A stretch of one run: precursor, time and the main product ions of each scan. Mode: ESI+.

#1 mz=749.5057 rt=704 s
158.9655 | 10
362.9267 | 9
397.2682 | 8
466.3048 | 8
469.2726 | 33
474.9446 | 10
495.2881 | 24
521.3130 | 13
644.0209 | 8
680.4435 | 8
681.4639 | 8
683.4255 | 9
684.4500 | 11
732.7324 | 8
746.8395 | 47
747.8467 | 21
747.9975 | 8
749.5139 | 100

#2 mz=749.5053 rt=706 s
226.9537 | 31
258.1007 | 15
294.9331 | 20
350.3112 | 16
447.2867 | 18
456.8546 | 15
469.2813 | 43
470.2824 | 25
497.3072 | 21
503.3199 | 20
521.3059 | 19
652.4304 | 17
681.4536 | 15
716.3229 | 17
746.8487 | 100
747.4975 | 18
747.8508 | 50
747.9824 | 29

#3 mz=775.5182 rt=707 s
226.9532 | 39
271.0753 | 27
285.2390 | 47
395.1008 | 27
430.9115 | 84
440.2928 | 27
469.2786 | 93
470.2840 | 30
532.8768 | 31
547.3272 | 63
563.3716 | 27
759.0186 | 32
771.4858 | 76
772.4877 | 100
772.8592 | 55
773.4946 | 48
773.5929 | 28
773.8666 | 35

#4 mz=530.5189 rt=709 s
140.9546 | 8
147.1170 | 12
169.0864 | 8
219.1364 | 11
226.9530 | 20
271.0623 | 8
386.1949 | 9
387.1302 | 8
397.1885 | 8
463.1807 | 9
527.2924 | 9
528.2510 | 8
528.3105 | 9
528.5425 | 20
528.7589 | 9
528.8192 | 8
528.8962 | 10
530.5247 | 100

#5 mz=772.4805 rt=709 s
226.9503 | 100
265.9600 | 19
362.9261 | 69
430.9160 | 41
498.8986 | 44
540.3226 | 20
566.8890 | 20
634.8782 | 44
635.9039 | 26
637.4124 | 19
710.9895 | 20
711.6000 | 20
722.2047 | 19
769.4365 | 21
769.4709 | 17
769.5071 | 25
770.4300 | 17
770.8458 | 21

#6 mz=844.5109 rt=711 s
226.9557 | 8
313.2785 | 7
430.9165 | 5
497.3039 | 17
498.3093 | 8
498.9166 | 12
519.2871 | 9
537.3000 | 6
559.2841 | 6
773.4877 | 5
775.5303 | 100
776.5359 | 65
777.5388 | 21
797.5095 | 5
841.4886 | 7
841.5919 | 7
842.5601 | 5
842.8956 | 12

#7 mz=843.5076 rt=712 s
265.9584 | 3
299.0666 | 4
301.2096 | 3
475.3166 | 2
497.3062 | 10
498.3159 | 4
519.2962 | 9
537.3041 | 3
614.4791 | 2
775.5321 | 100
776.5353 | 44
777.5385 | 15
778.5329 | 3
798.5249 | 3
840.4910 | 3
840.5983 | 3
841.5696 | 4
843.5175 | 4

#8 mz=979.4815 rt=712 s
226.9525 | 18
323.2052 | 12
362.9434 | 9
497.3145 | 26
498.3150 | 18
519.2904 | 19
537.2983 | 9
538.2988 | 13
686.4585 | 9
775.5283 | 100
776.5327 | 62
777.5318 | 11
777.5871 | 9
797.5229 | 13
798.5281 | 9
933.4960 | 39
934.4938 | 14
935.5020 | 9

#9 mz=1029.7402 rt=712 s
122.0923 | 100
137.0967 | 57
216.9224 | 58
294.9262 | 54
350.2068 | 59
362.9230 | 58
367.2941 | 53
369.2305 | 59
468.9429 | 53
643.5099 | 49
773.5449 | 74
775.5370 | 67
776.5233 | 65
813.5072 | 63
914.1315 | 53
1025.7240 | 70
1027.6534 | 86
1027.7611 | 60

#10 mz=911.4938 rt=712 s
226.9531 | 5
248.1299 | 3
283.9792 | 3
301.1768 | 3
315.1759 | 3
432.0794 | 3
497.3105 | 13
499.3073 | 3
519.2905 | 4
775.5306 | 100
776.5354 | 67
776.7266 | 3
777.5455 | 21
778.5380 | 5
857.8754 | 3
892.6022 | 3
909.5911 | 3
909.8665 | 4

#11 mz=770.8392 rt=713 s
158.9621 | 7
185.0412 | 6
226.9489 | 10
239.2362 | 10
243.0832 | 7
261.2181 | 8
313.2726 | 26
314.2740 | 6
335.2580 | 15
475.3220 | 5
497.3073 | 100
498.3087 | 9
498.9025 | 7
519.2930 | 35
520.3002 | 7
573.4866 | 6
591.4957 | 7
750.4854 | 6

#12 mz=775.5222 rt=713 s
127.0391 | 5
239.2382 | 8
243.0845 | 6
313.2740 | 11
475.3297 | 8
497.3082 | 100
498.3136 | 24
499.3085 | 11
519.2921 | 43
520.2938 | 21
771.4817 | 17
772.4899 | 13
773.2544 | 7
773.5020 | 9

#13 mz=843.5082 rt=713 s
226.9516 | 3
430.9150 | 5
476.3247 | 3
497.3096 | 17
498.3107 | 4
519.2896 | 8
537.3166 | 3
559.2881 | 3
637.4031 | 3
650.4441 | 3
665.7737 | 3
775.5312 | 100
776.5371 | 46
777.5366 | 13
778.5484 | 8
797.5162 | 5
798.5369 | 3
841.6738 | 5

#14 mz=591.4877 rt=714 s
139.8769 | 22
149.1290 | 19
184.8902 | 20
234.2436 | 21
261.2252 | 62
282.3114 | 19
313.2701 | 36
335.2611 | 100
336.2603 | 21
388.8459 | 19
525.2853 | 56
526.2040 | 27
526.3044 | 29
573.4875 | 24
574.4833 | 28
589.3857 | 52
589.4269 | 47
591.4883 | 28

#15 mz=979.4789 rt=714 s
173.0796 | 13
226.9518 | 32
299.0697 | 15
313.2355 | 19
401.9390 | 14
438.4991 | 13
469.3246 | 19
498.9114 | 16
559.2847 | 16
636.4314 | 11
775.5334 | 100
776.5383 | 25
777.5329 | 13
797.5066 | 21
925.9218 | 11
933.4940 | 43
934.4948 | 13
977.8918 | 12

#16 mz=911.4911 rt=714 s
158.9631 | 12
223.1321 | 8
226.9548 | 34
265.9608 | 9
421.2305 | 10
519.2916 | 11
545.7355 | 9
545.9029 | 8
634.8803 | 12
638.4062 | 11
653.6073 | 9
773.3805 | 8
775.5307 | 100
776.5346 | 47
776.6155 | 9
777.5350 | 15
778.5319 | 9
891.1759 | 9

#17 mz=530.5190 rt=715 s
158.9655 | 4
226.9530 | 9
306.1639 | 2
353.1705 | 3
357.2442 | 2
391.0323 | 2
407.2836 | 2
455.3075 | 3
465.3081 | 2
479.5097 | 2
484.1275 | 2
498.3136 | 3
499.4427 | 2
526.9302 | 2
528.5052 | 3
528.5443 | 3
528.6403 | 2
530.5258 | 100

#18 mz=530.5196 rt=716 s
158.9655 | 3
197.9686 | 3
199.0005 | 3
226.9497 | 15
243.9435 | 3
262.2473 | 6
325.0789 | 3
349.1908 | 3
362.9206 | 3
403.2328 | 4
442.2038 | 3
491.3802 | 3
527.2272 | 3
527.2899 | 3
527.4312 | 3
527.8398 | 3
528.5497 | 12
530.5251 | 100

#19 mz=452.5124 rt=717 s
98.0343 | 4
184.8956 | 6
301.1765 | 5
305.1732 | 4
326.1456 | 5
349.1945 | 5
351.1387 | 4
363.1482 | 5
383.0763 | 5
393.2044 | 4
450.2480 | 4
450.2930 | 5
450.3564 | 5
452.5189 | 100

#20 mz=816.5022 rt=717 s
151.1273 | 14
158.9655 | 14
226.9496 | 17
285.1712 | 15
390.2697 | 14
470.9061 | 13
475.3044 | 13
583.2532 | 15
680.4335 | 24
759.4951 | 14
774.0170 | 13
780.4981 | 15
807.8008 | 14
812.4630 | 36
813.4651 | 43
814.4611 | 14
814.8362 | 14
816.5134 | 100

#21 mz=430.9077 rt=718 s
158.9659 | 26
206.7678 | 9
221.1475 | 8
226.9506 | 100
310.2764 | 6
311.3046 | 8
324.2611 | 7
327.2031 | 10
359.2066 | 6
415.2509 | 9
428.2321 | 6
428.3423 | 6
428.7219 | 7
428.7759 | 7
429.1693 | 7
429.2122 | 6
429.2744 | 10
429.3160 | 17

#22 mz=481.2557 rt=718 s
149.0255 | 4
196.0242 | 4
209.0464 | 5
265.9680 | 5
271.1573 | 4
311.2062 | 5
331.1681 | 4
372.8994 | 5
395.1365 | 4
411.2777 | 5
441.2972 | 10
446.2895 | 4
461.0330 | 5
478.2289 | 4
478.2768 | 5
478.5293 | 4
479.2044 | 6
481.2628 | 100

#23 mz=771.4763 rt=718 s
108.0790 | 13
158.9682 | 25
221.1475 | 8
226.9506 | 57
362.9276 | 15
427.2976 | 9
430.9144 | 37
498.9011 | 24
566.8862 | 25
634.8796 | 14
636.4190 | 9
736.9779 | 9
758.5242 | 8
768.4576 | 8
769.4000 | 12
769.5084 | 10
769.7478 | 12
771.4848 | 100

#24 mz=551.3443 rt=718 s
138.1286 | 3
142.9465 | 3
234.0272 | 3
259.1152 | 3
282.3157 | 4
283.3121 | 4
318.1508 | 3
465.2432 | 3
481.2625 | 8
482.2651 | 4
508.5457 | 100
509.0829 | 3
509.2894 | 3
509.5456 | 49
510.5500 | 3
513.1595 | 3
549.1518 | 3
549.3578 | 3

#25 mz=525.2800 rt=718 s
249.1843 | 5
255.7335 | 5
256.9636 | 5
270.3190 | 5
282.3247 | 5
313.2248 | 5
318.8648 | 5
324.3579 | 4
325.0558 | 5
362.9319 | 5
394.1876 | 5
397.2480 | 5
511.5647 | 5
522.5983 | 12
523.2828 | 8
523.5442 | 5
523.5914 | 14
525.2873 | 100

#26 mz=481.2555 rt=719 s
173.0771 | 5
175.0333 | 6
183.1055 | 6
229.2381 | 6
242.2860 | 7
257.2729 | 5
276.1683 | 7
276.3370 | 5
310.6655 | 8
312.2074 | 6
383.8047 | 6
441.2909 | 9
442.3005 | 8
445.2722 | 8
462.4868 | 6
479.2551 | 9
479.5291 | 7
481.2604 | 100

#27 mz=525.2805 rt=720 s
122.0944 | 6
127.1489 | 7
167.1483 | 6
226.9539 | 6
250.1465 | 6
282.3111 | 6
282.3379 | 6
300.3581 | 6
325.0474 | 6
465.5198 | 6
466.5233 | 6
522.3328 | 7
522.5073 | 6
522.6016 | 8
522.8030 | 6
523.3472 | 6
523.5886 | 8
525.2878 | 100

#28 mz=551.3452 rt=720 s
115.9563 | 2
129.9901 | 3
195.0639 | 2
256.2651 | 4
270.2828 | 2
270.3177 | 2
278.2460 | 2
281.9300 | 2
282.3212 | 2
298.3505 | 2
464.5111 | 3
465.5240 | 3
481.2640 | 9
498.0909 | 2
508.0726 | 3
508.5435 | 100
509.5476 | 30
510.5515 | 4

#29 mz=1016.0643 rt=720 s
219.1595 | 3
226.9527 | 6
294.9396 | 6
330.7080 | 4
343.9476 | 4
355.2415 | 5
362.9182 | 5
430.9129 | 6
498.9065 | 4
508.5430 | 100
509.5477 | 39
510.5512 | 10
608.8640 | 4
680.4377 | 4
811.4592 | 14
812.4650 | 4
840.8791 | 3
947.5699 | 4

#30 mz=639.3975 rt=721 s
175.1070 | 15
226.9523 | 31
257.1293 | 15
287.1539 | 14
294.9387 | 15
299.9201 | 15
377.2201 | 15
395.1777 | 21
401.9443 | 16
490.5417 | 16
513.0464 | 14
533.8353 | 14
569.3146 | 63
569.4249 | 15
570.3152 | 18
636.4150 | 31
637.2644 | 15
637.4109 | 100

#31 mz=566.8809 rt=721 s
90.9790 | 10
158.9605 | 35
226.9533 | 100
227.9539 | 10
231.0920 | 10
265.9626 | 12
269.2791 | 11
282.3133 | 14
294.9401 | 40
296.9426 | 10
362.9243 | 87
407.1867 | 10
430.9130 | 40
510.5520 | 15
530.5246 | 29
530.5725 | 12
563.4517 | 10
565.3251 | 14

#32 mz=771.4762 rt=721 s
108.0802 | 8
158.9653 | 19
179.1225 | 10
226.9521 | 53
227.9531 | 11
234.1976 | 8
265.9613 | 8
362.9234 | 14
430.9117 | 33
436.2967 | 8
469.9256 | 10
498.8983 | 12
636.4399 | 15
758.2386 | 8
758.9896 | 9
767.5380 | 13
769.5195 | 28
771.4829 | 100

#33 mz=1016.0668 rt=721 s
133.9823 | 5
226.9522 | 17
401.9474 | 6
431.9424 | 5
433.9592 | 6
447.3164 | 5
447.9052 | 5
498.8976 | 8
508.5439 | 100
509.5456 | 56
510.5528 | 19
511.4113 | 5
533.0511 | 5
608.4956 | 5
811.4572 | 8
864.5505 | 5
989.9990 | 5
1016.0791 | 11

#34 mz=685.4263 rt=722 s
133.0831 | 6
158.9660 | 6
187.0614 | 6
204.1487 | 6
223.8043 | 6
226.9557 | 8
452.2882 | 6
463.2662 | 7
597.3386 | 5
606.3373 | 5
619.4141 | 7
641.9356 | 6
668.3896 | 7
682.0065 | 6
682.4120 | 6
683.4341 | 86
683.5306 | 9
685.4332 | 100

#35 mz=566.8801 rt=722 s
90.9833 | 15
158.9642 | 68
226.9530 | 56
265.9601 | 16
282.3123 | 19
294.9362 | 18
337.2807 | 13
352.8074 | 12
362.9267 | 100
430.9152 | 38
477.3107 | 12
497.2517 | 12
522.5652 | 22
530.5226 | 22
563.5944 | 16
564.6239 | 20
565.3332 | 24
565.3634 | 26

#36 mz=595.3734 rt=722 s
120.9863 | 28
143.0678 | 28
158.9829 | 27
171.0694 | 28
221.1355 | 29
226.9499 | 33
294.9362 | 40
298.3092 | 27
300.1063 | 27
311.3043 | 27
320.1738 | 26
454.1102 | 32
492.5479 | 29
525.2873 | 100
526.2920 | 32
547.2564 | 28
593.3626 | 28
593.5184 | 28

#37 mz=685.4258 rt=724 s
175.1280 | 8
180.1495 | 5
212.8213 | 6
226.9488 | 9
301.1697 | 5
362.9125 | 5
379.9229 | 5
535.6964 | 5
620.4310 | 11
622.6328 | 5
648.5633 | 6
663.6842 | 6
665.9319 | 7
666.9801 | 5
682.3743 | 5
682.4361 | 6
682.9265 | 5
683.4343 | 100

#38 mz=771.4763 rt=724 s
158.9635 | 19
226.9501 | 78
228.9548 | 10
362.9272 | 16
430.9124 | 20
498.9025 | 14
566.8890 | 27
633.4127 | 11
634.8676 | 13
677.6885 | 8
709.4681 | 9
717.1370 | 9
736.9609 | 8
769.4395 | 20
769.5217 | 13
769.6233 | 11
769.7469 | 11
771.4841 | 100

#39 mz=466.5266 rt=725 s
129.9902 | 6
141.1295 | 4
149.0230 | 4
158.9644 | 5
160.9716 | 4
214.1213 | 6
226.9522 | 6
242.2501 | 7
242.2877 | 4
256.2589 | 4
265.9646 | 8
394.1598 | 5
463.2867 | 11
463.7845 | 8
464.2624 | 5
464.3104 | 7
464.7960 | 6
466.5318 | 100

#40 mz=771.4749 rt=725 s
158.9658 | 14
206.1500 | 10
226.9508 | 65
294.9387 | 10
362.9273 | 19
395.2511 | 10
430.9123 | 31
431.9166 | 9
485.9988 | 9
498.8997 | 36
499.9035 | 11
550.3899 | 8
566.8865 | 20
567.8908 | 9
634.8787 | 18
637.4656 | 10
768.5405 | 10
771.4846 | 100

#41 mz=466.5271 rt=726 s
108.1103 | 4
116.1086 | 5
156.0802 | 6
158.9704 | 5
226.9523 | 5
238.7641 | 4
241.0392 | 4
242.2811 | 15
243.2505 | 5
243.2940 | 4
265.9631 | 11
351.2279 | 4
463.0778 | 4
463.2782 | 10
463.7786 | 6
464.3084 | 5
464.7791 | 5
466.5333 | 100

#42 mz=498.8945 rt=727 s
119.0892 | 9
158.9632 | 42
226.8967 | 9
226.9523 | 100
227.9585 | 10
289.0898 | 8
294.9383 | 17
362.9238 | 15
381.2084 | 8
430.9116 | 8
458.9454 | 11
461.4260 | 8
463.2782 | 10
466.3343 | 11
495.5800 | 13
496.5415 | 10
496.7984 | 9
497.3034 | 11

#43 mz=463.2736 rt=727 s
149.0205 | 78
156.9941 | 41
158.9615 | 92
171.0694 | 39
184.1033 | 36
226.9528 | 100
242.2830 | 77
270.3123 | 41
291.1748 | 44
298.1786 | 40
301.1313 | 42
325.0571 | 66
393.2057 | 89
393.2988 | 41
425.2920 | 40
428.2442 | 41
428.7303 | 37
461.1714 | 48

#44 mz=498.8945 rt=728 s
138.0513 | 7
158.9625 | 35
160.9716 | 11
226.9511 | 100
227.9564 | 9
230.1490 | 8
239.9681 | 7
275.1109 | 9
294.9312 | 8
294.9601 | 7
295.9341 | 8
362.9293 | 20
411.1582 | 7
430.9081 | 10
453.2707 | 7
495.4957 | 8
497.2603 | 8
497.3248 | 7

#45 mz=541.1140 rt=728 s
223.0783 | 6
264.2674 | 13
270.9835 | 6
282.2643 | 6
298.6840 | 6
344.0177 | 9
346.9958 | 5
401.9265 | 8
416.0419 | 6
482.9890 | 6
505.1112 | 6
507.2944 | 7
508.5436 | 14
537.5837 | 9
538.5845 | 11
538.7967 | 6
539.3262 | 7
541.1201 | 100

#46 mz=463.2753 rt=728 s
142.1361 | 27
144.0359 | 28
150.1427 | 25
176.1383 | 32
199.0957 | 38
225.1909 | 25
226.9528 | 100
242.2474 | 30
270.3286 | 35
287.0764 | 29
325.0642 | 28
353.1626 | 31
369.1804 | 27
393.2076 | 67
459.8112 | 45
460.8190 | 28
461.2433 | 48
461.3661 | 29

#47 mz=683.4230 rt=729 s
280.1851 | 4
323.1904 | 4
378.8999 | 4
429.1345 | 3
439.2370 | 4
447.2781 | 4
555.3366 | 3
663.4370 | 5
663.6854 | 3
664.1767 | 3
667.2018 | 4
670.5889 | 4
680.4516 | 4
681.3720 | 4
681.4228 | 10
681.7074 | 3
681.8416 | 4
683.4319 | 100

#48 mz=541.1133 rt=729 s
109.1018 | 9
157.0989 | 8
253.0542 | 8
264.2666 | 8
265.9648 | 9
266.9634 | 8
270.3288 | 8
281.0573 | 11
285.0417 | 8
300.9760 | 8
458.9478 | 9
505.0995 | 11
508.5458 | 13
537.5771 | 17
538.5910 | 29
539.2725 | 8
539.3279 | 11
541.1203 | 100

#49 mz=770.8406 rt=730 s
158.9632 | 49
226.9511 | 100
254.0494 | 21
265.9647 | 44
294.9380 | 27
362.9249 | 27
427.8697 | 23
430.9207 | 51
498.9046 | 61
499.9063 | 28
500.9158 | 21
566.8876 | 69
634.8806 | 82
638.4194 | 25
701.3814 | 25
702.8582 | 39
736.9995 | 23
769.2552 | 21

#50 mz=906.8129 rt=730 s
158.9608 | 11
226.9521 | 100
301.1360 | 9
333.0760 | 9
362.9280 | 25
396.4249 | 12
430.9219 | 28
451.1506 | 9
498.8943 | 19
566.8928 | 16
572.3928 | 9
634.8766 | 11
637.4112 | 14
702.8601 | 19
770.8419 | 16
837.4779 | 13
903.5616 | 24
904.5701 | 19

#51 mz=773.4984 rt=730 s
158.9616 | 12
226.9516 | 47
230.1009 | 7
362.9222 | 20
378.2377 | 9
431.9070 | 10
498.8981 | 8
566.8929 | 10
634.8748 | 21
637.4366 | 17
702.8679 | 10
728.9814 | 8
737.4697 | 8
769.5248 | 15
769.8362 | 8
771.4846 | 100
771.6873 | 8
773.4987 | 32

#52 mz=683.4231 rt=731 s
158.9655 | 5
179.1334 | 5
216.9206 | 5
269.9396 | 5
320.8583 | 5
379.3496 | 6
401.2210 | 5
430.2734 | 7
497.2717 | 5
551.3245 | 5
613.3356 | 5
618.3997 | 5
652.4578 | 5
663.6852 | 8
664.2031 | 5
680.4565 | 6
680.5060 | 6
683.4319 | 100

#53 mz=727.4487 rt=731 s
90.9772 | 4
214.1215 | 5
348.2579 | 5
376.1042 | 5
430.9125 | 5
483.3264 | 5
628.3182 | 5
657.3676 | 5
664.4343 | 5
685.4393 | 25
686.4395 | 14
694.4601 | 6
701.7856 | 5
725.4675 | 8
725.5734 | 7
725.6163 | 5
725.7271 | 8
727.4590 | 100

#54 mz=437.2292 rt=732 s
165.0170 | 3
165.8233 | 3
186.9582 | 3
226.9500 | 5
246.0619 | 2
301.1743 | 4
320.8574 | 3
321.8609 | 2
371.1585 | 4
388.7652 | 3
394.8440 | 2
422.0316 | 3
430.1372 | 3
434.2045 | 3
434.2885 | 4
435.2173 | 6
435.2907 | 4
437.2354 | 100

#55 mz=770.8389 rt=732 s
108.0802 | 13
226.9522 | 100
227.9561 | 14
362.9249 | 16
430.9098 | 30
469.9189 | 15
498.9084 | 26
499.8988 | 11
504.3225 | 11
566.8922 | 30
634.8794 | 41
637.4037 | 12
688.9431 | 12
702.8470 | 15
750.4882 | 10
753.5009 | 10
768.5081 | 11
770.8296 | 10

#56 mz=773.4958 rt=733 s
158.9629 | 10
226.9538 | 64
227.9548 | 16
265.9701 | 16
295.2101 | 10
362.9278 | 20
430.9122 | 36
498.8970 | 19
634.8828 | 18
702.8616 | 12
729.7667 | 10
736.7676 | 10
737.2648 | 10
759.2374 | 9
770.5379 | 10
771.4916 | 100
771.6797 | 10
773.5013 | 23

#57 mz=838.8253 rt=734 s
158.9626 | 13
173.0757 | 9
226.9513 | 100
240.2614 | 8
255.1579 | 10
265.9630 | 8
362.9242 | 23
430.9160 | 23
566.8864 | 23
567.9005 | 9
634.8756 | 21
702.8637 | 12
762.2787 | 8
770.8461 | 10
771.4846 | 9
772.4840 | 8
834.9231 | 10
838.8367 | 12

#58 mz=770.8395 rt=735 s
158.9642 | 14
208.1381 | 10
217.1170 | 10
226.9518 | 100
227.9593 | 12
228.9521 | 13
259.1697 | 9
362.9283 | 28
430.9115 | 31
498.9002 | 33
566.8973 | 23
634.8730 | 37
662.8239 | 12
702.4043 | 12
725.9860 | 12
726.0450 | 11
736.4702 | 11
767.5516 | 12

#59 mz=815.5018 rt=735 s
139.0753 | 24
161.1182 | 24
226.9529 | 26
288.9851 | 24
336.9850 | 24
584.2567 | 29
624.8655 | 24
673.9124 | 26
714.4541 | 28
726.4634 | 24
737.2536 | 29
766.7524 | 24
773.2639 | 28
798.7919 | 38
811.4660 | 63
812.4641 | 100
813.4523 | 38
813.5273 | 55

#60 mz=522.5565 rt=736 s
157.0465 | 58
158.9679 | 54
171.1372 | 57
226.9538 | 68
250.9532 | 73
270.2841 | 62
270.3137 | 74
282.2875 | 56
297.0835 | 60
344.9489 | 52
361.8937 | 57
379.1867 | 64
388.8457 | 88
417.2407 | 62
436.3178 | 54
505.3132 | 67
519.2870 | 100
520.5292 | 73

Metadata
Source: Cyanobacteria
Mass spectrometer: maXis
Preparation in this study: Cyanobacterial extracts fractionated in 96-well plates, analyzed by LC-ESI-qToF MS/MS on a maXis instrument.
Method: LC-ESI-qToF MS/MS, maXis
Dataset: Cyanobacteria
